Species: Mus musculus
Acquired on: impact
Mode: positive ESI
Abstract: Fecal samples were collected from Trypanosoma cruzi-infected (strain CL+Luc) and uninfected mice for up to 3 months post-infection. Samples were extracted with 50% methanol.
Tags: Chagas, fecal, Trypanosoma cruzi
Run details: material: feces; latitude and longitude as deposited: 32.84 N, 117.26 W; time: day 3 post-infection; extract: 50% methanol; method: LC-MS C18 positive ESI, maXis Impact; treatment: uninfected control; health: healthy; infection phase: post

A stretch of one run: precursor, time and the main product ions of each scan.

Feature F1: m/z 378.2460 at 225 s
MZ, RA %
70.071, 8
72.086, 20
74.066, 5
86.101, 90
87.104, 4
101.075, 4
104.057, 7
110.076, 11
116.076, 10
120.085, 100
121.088, 6
132.105, 7
142.126, 5
145.104, 7
147.117, 5
159.094, 7
166.089, 7
169.139, 5
172.118, 14
175.122, 4
176.110, 16
185.169, 41
186.171, 6
187.148, 35
188.152, 4
197.130, 5
213.163, 8
217.137, 18
221.131, 12
229.158, 4
233.154, 6
265.160, 5
279.174, 5
303.142, 7
304.145, 6
376.170, 8

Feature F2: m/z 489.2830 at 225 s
MZ, RA %
70.071, 7
84.086, 7
86.102, 16
98.101, 14
102.059, 5
110.075, 7
116.075, 32
119.064, 8
120.085, 58
130.090, 8
136.079, 13
145.064, 38
147.060, 21
147.115, 9
157.136, 6
159.096, 7
163.089, 6
166.089, 6
171.154, 21
180.106, 5
181.101, 16
199.148, 100
200.150, 13
201.126, 8
215.142, 5
227.116, 6
227.143, 32
228.142, 10
229.158, 7
232.149, 9
233.167, 10
263.142, 29
276.172, 8
279.172, 12
327.129, 6
487.256, 7

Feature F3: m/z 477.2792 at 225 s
MZ, RA %
86.102, 7
116.075, 30
120.085, 39
121.088, 4
142.126, 4
187.147, 100
188.150, 12
215.142, 32
263.142, 32
264.145, 6
354.230, 5

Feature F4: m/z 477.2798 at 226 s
MZ, RA %
86.101, 6
116.075, 31
120.085, 41
142.126, 5
187.147, 100
188.150, 12
215.142, 27
263.142, 29
264.145, 6

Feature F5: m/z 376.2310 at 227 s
MZ, RA %
70.071, 26
72.085, 10
86.102, 31
104.056, 7
107.054, 5
110.074, 9
120.085, 100
121.088, 9
130.090, 5
131.089, 4
133.105, 5
137.027, 9
137.064, 6
146.064, 6
149.065, 14
151.043, 4
156.080, 5
159.094, 7
166.092, 6
169.140, 4
172.119, 13
183.154, 10
185.167, 9
188.074, 13
195.068, 6
196.078, 4
217.139, 34
219.153, 9
229.156, 7
263.142, 55
264.146, 10
277.117, 4
279.174, 10
303.144, 36
304.147, 4
376.225, 6

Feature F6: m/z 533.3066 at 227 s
MZ, RA %
86.101, 19
112.079, 11
116.074, 48
120.084, 47
121.088, 4
130.090, 13
132.069, 54
157.111, 5
201.127, 6
225.163, 55
226.166, 8
227.141, 6
243.173, 15
245.153, 100
246.155, 11
253.158, 30
254.160, 6
263.142, 82
264.147, 11
271.167, 7
273.147, 36
274.150, 4
400.222, 5
420.217, 4
531.246, 6

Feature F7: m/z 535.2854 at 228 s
MZ, RA %
86.065, 6
86.101, 16
112.080, 11
116.075, 56
120.085, 53
130.091, 14
132.069, 56
159.082, 5
225.163, 50
226.165, 6
227.141, 5
243.173, 13
245.153, 100
246.156, 13
253.158, 24
254.160, 4
263.142, 72
264.145, 11
271.169, 5
273.148, 36
274.150, 6
533.261, 9

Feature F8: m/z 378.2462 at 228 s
MZ, RA %
70.072, 4
72.086, 9
86.102, 25
120.085, 100
121.087, 10
132.106, 5
147.121, 5
149.064, 4
159.097, 4
166.090, 5
172.119, 13
185.169, 16
187.147, 5
217.139, 16
219.154, 14
263.141, 13
271.101, 5
279.174, 14
313.107, 4

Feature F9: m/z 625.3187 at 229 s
MZ, RA %
86.102, 14
116.075, 33
120.085, 32
136.079, 11
173.132, 9
201.127, 13
204.089, 21
215.142, 8
220.120, 9
222.100, 72
223.105, 10
251.141, 38
263.142, 100
264.145, 23
279.137, 36
280.140, 8
281.152, 54
282.154, 11
299.162, 51
300.165, 8
309.146, 33
317.175, 31
318.175, 9
327.159, 34
333.207, 8
335.184, 33
336.186, 8
345.168, 21
363.177, 27
426.206, 18
456.215, 24
510.247, 8
541.266, 10
571.279, 8
622.030, 53
623.033, 18

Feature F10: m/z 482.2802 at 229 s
MZ, RA %
70.071, 24
86.101, 43
101.076, 16
110.076, 35
116.074, 41
120.085, 90
121.087, 22
126.026, 33
130.069, 29
136.080, 20
147.120, 31
156.080, 41
157.104, 19
158.098, 17
159.096, 46
170.063, 16
175.121, 31
176.112, 24
187.089, 20
187.147, 52
188.151, 37
189.154, 20
200.145, 15
215.141, 25
217.091, 20
221.132, 100
229.158, 15
265.146, 18
272.180, 38
296.128, 20
314.138, 15
354.232, 32
355.229, 16
407.229, 18
479.246, 47
480.261, 26

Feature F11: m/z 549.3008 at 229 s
MZ, RA %
86.102, 7
100.080, 14
116.075, 32
120.085, 25
144.106, 5
146.085, 100
147.088, 8
239.178, 25
241.158, 5
259.168, 63
260.171, 11
263.142, 44
264.145, 8
267.172, 9
287.163, 35
288.166, 5
434.230, 5

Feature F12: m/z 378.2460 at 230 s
MZ, RA %
70.072, 7
72.087, 26
84.085, 6
86.101, 69
98.103, 4
109.106, 7
110.076, 8
119.090, 7
120.085, 100
121.089, 9
132.105, 5
137.064, 6
145.107, 5
146.065, 4
148.116, 4
149.063, 15
153.058, 8
159.095, 12
166.090, 21
171.068, 5
172.116, 6
180.105, 7
185.168, 60
186.170, 6
187.151, 5
188.075, 5
211.131, 5
213.164, 7
217.100, 5
217.141, 12
219.152, 9
229.160, 10
263.141, 12
271.096, 4
279.172, 14
313.118, 4
